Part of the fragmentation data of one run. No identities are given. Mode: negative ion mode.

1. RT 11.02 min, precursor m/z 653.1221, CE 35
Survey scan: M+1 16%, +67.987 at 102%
strong (>30%): 417.0991 506.5222 514.8456 516.8099 584.9707 606.1585 607.0162
medium (5-30%): 212.9621 281.1340 322.2682 338.1210 348.9877 484.6725 507.3715 621.2458

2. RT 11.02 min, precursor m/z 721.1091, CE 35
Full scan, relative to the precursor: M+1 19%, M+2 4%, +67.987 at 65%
strong (>30%): 553.0932 584.9684 653.0445
medium (5-30%): 417.1509 456.7334 515.9868 516.7246 517.5944 552.2133 574.0884 651.8776 673.9926 675.1342

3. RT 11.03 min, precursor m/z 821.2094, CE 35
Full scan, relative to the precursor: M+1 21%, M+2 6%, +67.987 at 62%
strong (>30%): 585.0439 685.0120 752.9835
medium (5-30%): 348.9666 417.0266 449.1712 517.0903 617.1495 652.8017 683.0047
weak (<5%): 313.2558 484.9349 549.1797 674.3497 773.9728

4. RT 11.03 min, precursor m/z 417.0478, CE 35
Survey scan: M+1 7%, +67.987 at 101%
strong (>30%): 280.9462 349.0375
medium (5-30%): 180.9421 213.1314
weak (<5%): 248.7760

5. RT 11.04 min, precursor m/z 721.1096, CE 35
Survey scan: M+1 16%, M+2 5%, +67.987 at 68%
strong (>30%): 484.8115 584.8550 653.0062
medium (5-30%): 349.0594 416.6678 438.3499 449.0623 516.9835 552.1072 552.9483 574.1561 582.7576 652.3381 674.1511
weak (<5%): 212.9431 281.0901 447.0449 484.1174 499.1479 514.8097 565.2296 568.8737

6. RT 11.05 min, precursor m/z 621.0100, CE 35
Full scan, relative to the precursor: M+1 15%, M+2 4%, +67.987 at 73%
strong (>30%): 348.9158 484.4828 552.0847 553.2286 574.1491
medium (5-30%): 316.7515 353.3171 384.7764 399.2396 417.5128 452.3370 473.9512 485.1814 490.2582 535.2370 575.1376

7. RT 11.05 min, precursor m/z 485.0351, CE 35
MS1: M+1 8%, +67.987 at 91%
strong (>30%): 349.0026 417.0133
medium (5-30%): 213.1832 248.9725 338.2718 349.7979 416.3366 438.2449
weak (<5%): 240.2644 307.3820

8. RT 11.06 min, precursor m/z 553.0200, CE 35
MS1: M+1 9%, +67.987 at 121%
strong (>30%): 417.2211 485.0341
medium (5-30%): 221.9230 324.2512 349.3024 354.2534 375.1519 376.0827 397.2797 427.1473 470.1768 494.9606 505.9735 535.2331
weak (<5%): 176.0177 233.9579 248.9438 317.1985 322.8853 468.8679 492.9081

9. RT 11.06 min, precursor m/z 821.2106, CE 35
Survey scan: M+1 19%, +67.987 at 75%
strong (>30%): 584.9551 682.8843 685.0634 752.9901
medium (5-30%): 313.3158 349.0471 417.0374 449.1325 485.0707 517.0437 549.1331 617.1105 652.6585 684.4118
weak (<5%): 381.1259 448.4504 653.5005 736.9983 773.9213

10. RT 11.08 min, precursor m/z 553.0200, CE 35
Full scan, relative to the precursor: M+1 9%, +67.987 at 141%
strong (>30%): 375.2060 416.8185 484.4602 495.4061 506.1039
medium (5-30%): 202.9673 249.1171 316.9990 349.2818 384.7386 406.0438 427.0539 435.3550 485.1274
weak (<5%): 353.1850 354.2188 376.3359 382.2788 383.0557 437.0782 493.3114 503.2321 506.8992

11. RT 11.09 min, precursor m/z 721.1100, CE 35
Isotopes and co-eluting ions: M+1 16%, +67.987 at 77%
strong (>30%): 584.9323 652.9451
medium (5-30%): 349.0331 417.0067 449.2189 484.8906 517.0590 675.0140
weak (<5%): 213.1495 359.2639 384.8677 552.9092 582.7515 595.0960

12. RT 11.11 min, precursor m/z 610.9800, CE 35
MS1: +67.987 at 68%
strong (>30%): 474.9899 543.0226
medium (5-30%): 184.1248 268.8407 288.8438 292.2507 339.3033 346.6685 356.7628 375.2720 443.3187 463.9571 484.5270 491.2148 492.4904 497.5508 527.1268 540.8641 542.0270 553.2585 564.1804
weak (<5%): 449.2331 493.9642 495.3836 550.9114 574.3008

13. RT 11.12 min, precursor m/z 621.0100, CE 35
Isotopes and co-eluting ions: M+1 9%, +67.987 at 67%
strong (>30%): 484.7236 552.9993 563.1144
medium (5-30%): 268.9844 281.3338 288.6984 296.7184 317.1607 427.0898 452.5036 468.8928 495.2064 502.8104 560.8720 575.3010
weak (<5%): 417.0285 552.0916

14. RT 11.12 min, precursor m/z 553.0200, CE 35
strong (>30%): 427.0804 435.0687 484.8512 493.3145 495.0547
medium (5-30%): 326.8815 346.1586 357.1980 375.1633 384.9879 407.0657 416.8410 433.2319 442.1857
weak (<5%): 213.2545 268.9380 287.2542 376.7308 437.0187 517.2642

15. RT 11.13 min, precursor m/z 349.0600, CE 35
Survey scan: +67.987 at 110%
strong (>30%): 213.0003
medium (5-30%): 112.9855 223.0331 281.0228 291.8753 292.9558
weak (<5%): 180.0501 233.8885 304.8937 330.1536 332.8771

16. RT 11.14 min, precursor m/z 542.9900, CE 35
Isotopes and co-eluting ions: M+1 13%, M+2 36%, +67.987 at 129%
strong (>30%): 375.0958 407.0322 474.1844 475.1398
medium (5-30%): 257.1138 273.2303 279.0447 306.9634 349.8763 416.9991 418.1895 484.7581 487.0355
weak (<5%): 272.1672

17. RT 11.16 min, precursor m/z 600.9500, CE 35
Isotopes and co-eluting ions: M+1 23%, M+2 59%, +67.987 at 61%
strong (>30%): 432.9313 464.3062 464.9841 532.4392
medium (5-30%): 245.1312 268.8085 286.2902 336.7385 397.1448 401.4083 402.4377 423.3329 432.0062 468.9716 470.9356 474.1256 474.8279 480.7378 482.8883 485.0768 498.7809 533.0442 541.2411 562.0333
weak (<5%): 297.0071 328.9831 404.7927 542.9716

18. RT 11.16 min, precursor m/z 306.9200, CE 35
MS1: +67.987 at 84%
strong (>30%): 238.9267
medium (5-30%): 103.0014 171.0041 246.1625 287.9781
weak (<5%): 220.1039 247.1558

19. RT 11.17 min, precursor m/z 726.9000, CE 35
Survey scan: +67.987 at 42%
strong (>30%): 558.6626 590.4772 658.6832
medium (5-30%): 394.7112 473.9776 491.0924 530.8309 552.9704 579.9665 606.8215 608.7993 610.7787 667.1029 668.6545 681.0071 691.0361
weak (<5%): 212.7972 354.7919 438.3639 570.7518 597.8279 599.9933 611.3884 688.7020

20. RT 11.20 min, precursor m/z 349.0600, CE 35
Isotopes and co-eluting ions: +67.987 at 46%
strong (>30%): 213.0990 280.8974 292.1252
medium (5-30%): 144.9105 233.9915 292.8823
weak (<5%): 180.1917 275.0435 304.0780

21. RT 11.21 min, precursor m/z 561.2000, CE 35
strong (>30%): 442.6603 444.6718 500.6894
medium (5-30%): 326.7793 328.7904
weak (<5%): 266.8331 324.8034 424.7452 440.7341 492.7350 524.7688

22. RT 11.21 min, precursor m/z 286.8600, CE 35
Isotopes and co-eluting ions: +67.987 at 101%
strong (>30%): 218.9075
weak (<5%): 160.8653

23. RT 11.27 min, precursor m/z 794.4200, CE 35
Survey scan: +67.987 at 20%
strong (>30%): 558.6932 560.6304 562.7108 676.5353 678.4634
medium (5-30%): 502.5276 734.4666 736.4153
weak (<5%): 444.9006 556.8072 620.4093 674.6516

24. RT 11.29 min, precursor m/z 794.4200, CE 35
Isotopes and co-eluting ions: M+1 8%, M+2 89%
strong (>30%): 560.6817 562.5613 676.4296 678.3815 736.4617
medium (5-30%): 502.6743 558.6893 734.4862
weak (<5%): 442.7258 500.7356 504.6672 674.5071 757.6607

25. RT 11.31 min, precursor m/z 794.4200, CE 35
strong (>30%): 560.6313 562.6119 676.4056 678.3712
medium (5-30%): 558.6769 734.4960 736.5071
weak (<5%): 502.8124 504.7393 669.0483 674.4228 679.0243

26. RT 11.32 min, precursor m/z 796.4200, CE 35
strong (>30%): 560.7137 562.5873 564.5844 678.4583 680.4009 738.4155
medium (5-30%): 558.6817 676.4801 736.5306
weak (<5%): 442.7901 502.6011 504.9601 620.5887 670.6551

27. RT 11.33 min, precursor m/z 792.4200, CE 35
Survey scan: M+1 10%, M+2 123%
strong (>30%): 558.6686 560.7070 676.4131 734.4101
medium (5-30%): 556.6102 674.5356
weak (<5%): 444.7148 500.8105 618.4962 732.5790

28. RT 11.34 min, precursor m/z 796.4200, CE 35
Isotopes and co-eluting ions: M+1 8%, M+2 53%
strong (>30%): 560.7465 562.6738 564.6786 678.5238 680.4907 738.3630
medium (5-30%): 558.7484 676.4201 736.4449
weak (<5%): 444.7648 446.7219 502.5789 504.6949 620.4240 622.5270 737.6172 759.8118

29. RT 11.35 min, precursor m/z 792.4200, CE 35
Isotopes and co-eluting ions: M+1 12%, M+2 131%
strong (>30%): 558.5856 560.6376 674.4819 676.4710 734.4363
medium (5-30%): 500.7253 502.6820 556.7866
weak (<5%): 326.9329 442.7933 444.7510 732.5594

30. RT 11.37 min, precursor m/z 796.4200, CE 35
strong (>30%): 560.6761 562.6976 564.6746 678.4603 680.4389 738.3643
medium (5-30%): 558.6883 676.5264 736.4102
weak (<5%): 444.7670 502.6743 504.7852 618.6354 620.5024 622.5303

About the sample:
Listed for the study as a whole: food metagenome, blank sample
Mass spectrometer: LTQ-FT (Thermo Fisher Scientific)
Sample: food: Cheese (Parmesan); organism: food metagenome
Title: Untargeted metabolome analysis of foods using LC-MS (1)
